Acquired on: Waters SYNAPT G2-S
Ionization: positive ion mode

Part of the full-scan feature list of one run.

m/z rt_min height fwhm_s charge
109.065 2.58 9.7e3 20 -
149.096 2.58 8.0e3 16 -
239.089 2.58 7.0e3 16 -
167.106 2.58 5.5e3 16 -
381.115 2.58 5.5e3 16 -
169.122 2.58 4.4e3 28 -
367.136 2.58 3.3e3 20 -
107.086 2.58 3.2e3 16 -
121.101 2.58 2.5e3 16 -
235.131 2.58 2.3e3 20 -
190.087 2.58 2.2e3 36 -
251.125 2.58 2.1e3 16 -
131.085 2.58 1.9e3 28 -
365.119 2.58 1.6e3 32 -
247.094 2.58 1.4e3 23 -
369.150 2.64 4.0e4 16 -
334.091 2.64 9.9e3 20 -
135.117 2.64 3.8e3 16 -
231.101 2.64 1.7e3 16 -
193.121 2.64 1.7e3 20 -
237.184 2.64 1.2e3 20 -
330.227 2.72 5.8e3 25 1
238.106 2.72 2.4e3 28 -
225.148 2.72 1.7e3 57 -
207.137 2.72 1.1e3 40 -
147.080 2.72 1.0e3 41 -
235.169 2.78 2.7e4 21 -
176.070 2.78 2.1e4 20 -
374.083 2.78 2.0e4 20 -
130.065 2.78 2.0e4 16 -
232.985 2.78 1.6e4 20 -
451.192 2.78 1.2e4 16 1
429.209 2.78 1.0e4 20 1
199.021 2.78 9.5e3 16 -
105.034 2.78 7.5e3 16 -
411.199 2.78 5.5e3 20 -
177.127 2.78 4.6e3 13 -
194.080 2.78 3.6e3 16 -
237.073 2.78 2.8e3 16 -
217.158 2.78 1.9e3 16 -
248.958 2.78 1.6e3 25 -
175.075 2.78 1.2e3 25 -
121.028 2.85 2.6e4 15 -
167.070 2.85 9.2e3 20 -
249.073 2.85 4.9e3 12 -
191.069 2.85 2.0e3 20 -
249.109 2.85 2.0e3 15 -
197.080 2.85 1.8e3 36 -
307.114 2.85 1.7e3 15 -
223.132 2.85 1.5e3 15 -
265.103 2.85 1.4e3 20 -
272.185 2.91 4.9e4 16 1
344.205 2.91 1.3e4 16 -
221.078 2.91 4.3e3 16 -
163.075 2.91 3.5e3 16 -
208.094 2.97 7.5e3 20 -
427.192 2.97 5.8e3 20 -
399.123 2.97 2.9e3 23 -
175.148 2.97 2.8e3 20 -
471.218 2.97 2.1e3 25 -
166.085 2.97 1.8e3 15 -
266.102 2.97 1.8e3 20 -
227.126 2.97 1.7e3 20 -
111.081 2.97 1.4e3 28 -
219.174 2.97 1.2e3 20 -
451.192 3.05 5.4e3 16 -
235.169 3.05 4.7e3 16 -
209.079 3.05 2.8e3 28 -
211.131 3.05 2.8e3 20 -
217.158 3.05 2.4e3 24 -
151.075 3.05 2.2e3 16 -
120.081 3.05 1.9e3 24 -
123.081 3.05 1.7e3 16 -
367.134 3.05 1.3e3 16 -
399.164 3.11 2.1e3 23 -
191.070 3.18 2.3e4 16 -
463.155 3.24 1.0e4 28 -
272.184 3.24 9.2e3 16 -
387.161 3.24 8.2e3 16 1
247.132 3.24 7.6e3 20 -
330.226 3.24 6.0e3 20 -
229.121 3.24 3.8e3 16 -
427.155 3.24 2.1e3 28 -
260.089 3.24 1.9e3 28 -
265.143 3.24 1.5e3 20 -
239.089 3.24 1.5e3 31 -
219.137 3.24 1.4e3 20 -
329.158 3.24 1.3e3 24 -
284.185 3.32 4.2e4 15 -
345.150 3.32 7.3e3 20 -
267.121 3.32 4.6e3 15 -
483.145 3.32 4.5e3 43 -
674.898 3.32 1.9e3 16 -
225.111 3.32 1.7e3 23 -
273.166 3.32 1.0e3 24 -
385.145 3.38 4.6e3 28 1
135.044 3.43 3.4e3 24 -
332.242 3.51 3.4e3 39 -
411.197 3.51 3.2e3 16 -
288.125 3.51 1.1e3 24 -
130.050 3.57 3.0e3 16 -
462.232 3.57 2.4e3 24 -
115.055 3.57 1.2e3 16 -
302.195 3.65 5.6e3 16 1
151.076 3.65 2.0e3 16 -
191.143 3.65 1.6e3 20 -
471.218 3.65 1.2e3 20 -
199.020 3.65 1.1e3 39 -
369.151 3.70 1.9e4 16 1
483.145 3.70 9.4e3 20 1
130.065 3.70 9.0e3 24 -
267.121 3.70 7.5e3 16 -
193.062 3.70 3.9e3 35 -
311.147 3.70 3.0e3 20 -
249.111 3.70 2.1e3 24 -
135.117 3.70 2.1e3 16 -
305.185 3.70 1.3e3 47 -
359.130 3.70 1.3e3 16 -
153.127 3.70 1.3e3 23 -
293.138 3.70 1.2e3 12 -
146.060 3.70 1.2e3 13 -
107.086 3.70 1.1e3 24 -
231.100 3.70 1.1e3 20 -
173.078 3.70 1.0e3 16 -
383.130 3.78 2.1e4 12 -
167.106 3.78 3.6e3 20 -
207.100 3.78 2.2e3 15 -
121.101 3.78 1.8e3 15 -
481.129 3.78 1.7e3 20 -
423.161 3.78 1.2e3 15 -
223.097 3.78 1.2e3 15 -
473.195 3.78 1.0e3 12 -
131.049 3.84 4.2e4 20 -
103.054 3.84 1.4e4 24 -
233.116 3.84 6.3e3 16 -
425.142 3.84 4.0e3 12 1
251.126 3.84 3.3e3 12 -
137.060 3.84 2.5e3 20 -
118.065 3.84 2.3e3 20 -
443.152 3.84 2.2e3 20 -
343.138 3.84 2.0e3 16 -
407.131 3.84 1.7e3 16 1
189.091 3.84 1.1e3 24 -
215.106 3.84 1.0e3 12 -
185.115 3.90 5.3e3 20 -
199.180 3.90 2.5e3 20 -
265.104 4.03 1.5e3 31 -
135.117 4.03 1.4e3 16 -
326.196 4.03 1.1e3 16 -
211.094 4.11 3.5e3 12 -
161.060 4.11 3.4e3 23 -
227.059 4.11 3.0e3 12 -
133.065 4.11 1.2e3 16 -
239.139 4.17 1.5e4 32 -
509.160 4.17 1.1e4 8 -
197.081 4.17 8.6e3 23 -
263.066 4.17 1.6e3 28 -
333.129 4.17 1.2e3 20 -
451.192 4.17 1.2e3 20 -
306.136 4.24 3.9e3 16 -
130.065 4.30 1.6e4 28 -
328.211 4.30 3.5e3 20 -
285.184 4.30 1.6e3 24 -
369.150 4.36 1.7e5 12 1
271.164 4.36 9.8e4 15 -
311.148 4.36 4.4e4 12 1
130.050 4.36 2.2e4 15 -
153.127 4.36 1.9e4 12 -
135.117 4.36 1.5e4 12 -
294.148 4.36 1.3e4 15 1
254.138 4.36 1.2e4 15 -
129.066 4.36 1.1e4 15 -
265.143 4.36 8.1e3 24 -
385.122 4.36 8.1e3 12 -
107.086 4.36 6.6e3 12 -
125.096 4.36 6.4e3 15 -
184.056 4.36 5.6e3 24 -
329.158 4.36 4.5e3 24 -
275.127 4.36 3.3e3 15 -
247.132 4.36 3.3e3 36 -
171.138 4.36 2.9e3 20 -
193.120 4.36 2.6e3 12 -
401.086 4.36 2.4e3 31 -
272.072 4.36 1.6e3 32 -
280.086 4.36 1.6e3 12 -
310.085 4.36 1.1e3 52 -
409.183 4.36 1.0e3 23 -
429.171 4.44 3.4e4 13 1
371.167 4.44 5.2e3 20 -
149.133 4.44 4.2e3 16 -
195.138 4.44 3.6e3 16 -
203.109 4.44 3.4e3 13 -
223.072 4.44 2.6e3 28 -
253.141 4.44 2.1e3 28 -
177.127 4.44 1.5e3 16 -
249.148 4.44 1.3e3 28 -
251.126 4.49 1.3e3 20 -
330.226 4.57 3.7e3 16 -
286.200 4.57 2.9e3 28 -
369.151 4.63 1.4e5 12 -
193.062 4.63 1.5e4 16 -
385.123 4.63 7.5e3 12 -
347.170 4.63 6.5e3 24 -
431.121 4.63 5.8e3 24 -
391.133 4.63 3.7e3 20 -
231.138 4.63 1.1e3 28 -
137.987 4.76 2.6e3 251 -
330.226 4.82 5.1e4 11 1
121.065 4.82 2.1e3 11 -
113.964 4.82 1.8e3 259 -
171.149 4.82 1.2e3 212 -
165.091 4.90 1.7e3 24 -
449.176 4.96 6.9e3 13 -
267.120 4.96 3.9e3 16 -
151.075 4.96 3.3e3 21 -
311.147 4.96 2.3e3 16 -
141.959 4.96 2.2e3 279 -
180.101 4.96 1.9e3 16 -
305.185 4.96 1.5e3 28 -
203.106 4.96 1.1e3 24 -
181.086 5.03 1.5e3 32 -
142.966 5.03 1.4e3 194 -
303.085 5.09 1.7e4 13 1
501.097 5.09 4.2e3 24 -
125.986 5.09 2.8e3 307 1
286.200 5.17 1.0e6 11 1
227.127 5.17 3.1e4 15 -
125.096 5.17 1.3e3 11 -
249.108 5.17 1.2e3 23 -
126.972 5.28 2.1e3 199 -
330.226 5.36 9.6e3 20 -
195.912 5.36 2.2e3 96 -
463.155 5.42 2.8e4 24 -
151.075 5.42 1.6e4 11 -
458.200 5.42 1.4e4 11 -
247.133 5.42 6.9e3 11 -
265.143 5.42 6.6e3 11 -
281.116 5.42 4.9e3 16 -
229.121 5.42 1.2e3 20 -
123.080 5.42 1.1e3 16 -
497.139 5.49 7.0e3 16 -
299.127 5.49 6.4e3 16 -
133.065 5.49 1.7e3 21 -
195.101 5.55 4.6e3 20 -
374.252 5.55 2.8e3 31 -
163.075 5.55 2.5e3 20 -
286.200 5.69 6.7e4 16 1
371.165 5.69 1.1e4 20 -
308.184 5.69 5.2e3 16 -
295.152 5.69 3.6e3 20 -
313.162 5.69 3.1e3 32 -
277.142 5.69 2.1e3 15 -
466.203 5.69 1.8e3 28 -
328.210 5.74 1.0e4 20 1
125.096 5.74 1.0e3 24 -
454.205 5.82 4.8e4 16 -
207.101 5.82 1.3e3 16 -
285.184 5.88 7.6e3 20 -
298.200 5.88 5.8e3 16 -
259.091 5.88 1.8e3 20 -
330.226 5.96 2.9e4 16 -
288.215 5.96 1.3e4 13 -
180.102 5.96 6.4e3 21 -
469.202 5.96 6.2e3 40 -
247.132 5.96 4.6e3 16 -
203.106 5.96 2.9e3 12 -
235.168 5.96 2.3e3 21 -
411.161 5.96 2.1e3 21 -
263.127 5.96 1.9e3 31 -
187.111 5.96 1.9e3 20 -
372.237 5.96 1.8e3 16 -
235.131 5.96 1.7e3 16 -
201.127 5.96 1.5e3 31 -
411.199 5.96 1.4e3 40 -
423.161 5.96 1.3e3 20 -
560.304 5.96 1.2e3 20 -
165.091 6.01 6.7e3 16 -
463.155 6.01 4.7e3 16 -
279.157 6.01 3.0e3 20 -
151.075 6.01 2.9e3 16 -
435.196 6.01 2.0e3 16 -
431.186 6.01 1.8e3 28 -
201.163 6.01 1.8e3 20 -
265.142 6.01 1.7e3 25 -
369.150 6.01 1.6e3 28 -
308.185 6.09 7.3e4 12 -
151.039 6.09 7.1e3 20 -
255.210 6.09 4.7e3 12 -
249.112 6.09 3.8e3 20 -
324.179 6.09 3.3e3 20 -
314.221 6.09 3.2e3 23 -
501.228 6.09 1.8e3 44 -
385.145 6.09 1.4e3 20 -
453.208 6.09 1.4e3 69 -
147.080 6.09 1.1e3 15 -
464.189 6.15 4.9e4 28 1
565.258 6.15 2.8e4 20 -
331.226 6.15 2.6e4 16 -
253.142 6.15 3.8e3 20 -
115.054 6.15 3.6e3 16 -
289.216 6.15 3.6e3 15 -
119.086 6.15 3.2e3 16 -
131.085 6.15 2.1e3 25 -
455.187 6.15 1.7e3 41 -
117.070 6.15 1.4e3 23 -
105.070 6.15 1.3e3 33 -
161.060 6.15 1.1e3 28 -
217.158 6.15 1.0e3 25 -
300.216 6.21 2.7e4 15 1
457.202 6.21 2.5e4 12 1
223.169 6.21 7.4e3 20 -
205.158 6.21 2.2e3 23 -
381.189 6.21 1.9e3 32 -
187.148 6.21 1.9e3 32 -
450.173 6.21 1.8e3 25 -
449.177 6.21 1.5e3 23 -
347.220 6.29 4.5e4 25 -
563.244 6.29 4.2e4 16 -
411.161 6.29 5.5e3 16 1
269.190 6.29 5.0e3 20 -
549.264 6.29 3.6e3 25 1
437.177 6.29 3.5e3 20 -
251.178 6.29 3.2e3 35 -
195.138 6.29 3.0e3 20 -
398.252 6.29 2.5e3 28 -
317.210 6.29 2.4e3 25 -
237.109 6.29 2.0e3 13 -
335.221 6.29 1.7e3 28 -
299.199 6.29 1.6e3 23 -
133.101 6.29 1.5e3 32 -
215.127 6.29 1.3e3 23 -
109.101 6.29 1.3e3 40 -
261.147 6.29 1.3e3 36 -
297.220 6.29 1.2e3 28 -
177.127 6.29 1.2e3 16 -
179.106 6.29 1.1e3 20 -
159.117 6.29 1.0e3 56 -
310.200 6.35 1.3e6 13 1
358.257 6.35 2.6e4 21 -
251.127 6.35 2.4e4 36 -
365.119 6.35 2.0e4 16 -
149.096 6.35 7.6e3 16 -
505.239 6.35 7.2e3 36 -
121.101 6.35 6.6e3 16 -
271.205 6.35 6.6e3 23 -
288.158 6.35 6.4e3 25 -
477.170 6.35 5.9e3 13 -
165.091 6.35 5.8e3 16 -
274.143 6.35 5.6e3 25 -
253.194 6.35 4.6e3 16 1
167.106 6.35 3.9e3 16 -
245.153 6.35 2.8e3 21 -
189.089 6.35 2.0e3 21 -
263.164 6.35 1.9e3 16 -
373.272 6.35 1.9e3 20 -
233.117 6.35 1.8e3 25 -
354.226 6.35 1.5e3 25 -
342.226 6.35 1.4e3 20 -
118.065 6.35 1.1e3 45 -
535.247 6.35 1.0e3 21 -
221.153 6.35 1.0e3 64 -
199.021 6.43 3.2e3 20 -
476.188 6.43 2.8e3 28 1
232.996 6.43 2.3e3 60 -
151.112 6.43 1.3e3 32 -
389.118 6.43 1.0e3 23 -
287.200 6.48 5.7e4 20 -
367.134 6.48 1.9e4 20 -
503.222 6.48 1.3e4 17 -
413.178 6.48 3.0e3 16 1
123.117 6.48 2.4e3 16 -
172.976 6.48 2.1e3 53 -
130.050 6.48 1.7e3 20 -
265.179 6.48 1.4e3 45 -
237.147 6.48 1.2e3 40 -
191.106 6.48 1.1e3 25 -
247.168 6.48 1.1e3 45 -
505.231 6.48 1.1e3 28 -
229.158 6.48 1.0e3 32 -
302.232 6.56 3.2e4 12 1
153.127 6.56 1.2e4 15 -
135.117 6.56 6.3e3 15 -
275.163 6.56 3.4e3 20 -
529.260 6.56 3.2e3 15 -
107.086 6.56 1.6e3 20 -
277.215 6.56 1.2e3 23 -
453.172 6.56 1.2e3 20 -
312.216 6.62 1.4e5 16 -
356.242 6.62 7.1e3 16 1
253.142 6.62 4.5e3 23 -
439.192 6.62 1.7e3 28 1
483.217 6.62 1.3e3 28 -
231.137 6.62 1.2e3 45 -
314.232 6.68 2.5e5 12 1
204.086 6.68 1.2e4 15 -
344.242 6.68 5.5e3 20 -
430.293 6.68 3.7e3 15 -
138.055 6.68 2.9e3 20 -
326.232 6.68 2.0e3 16 -
459.218 6.68 1.9e3 20 -
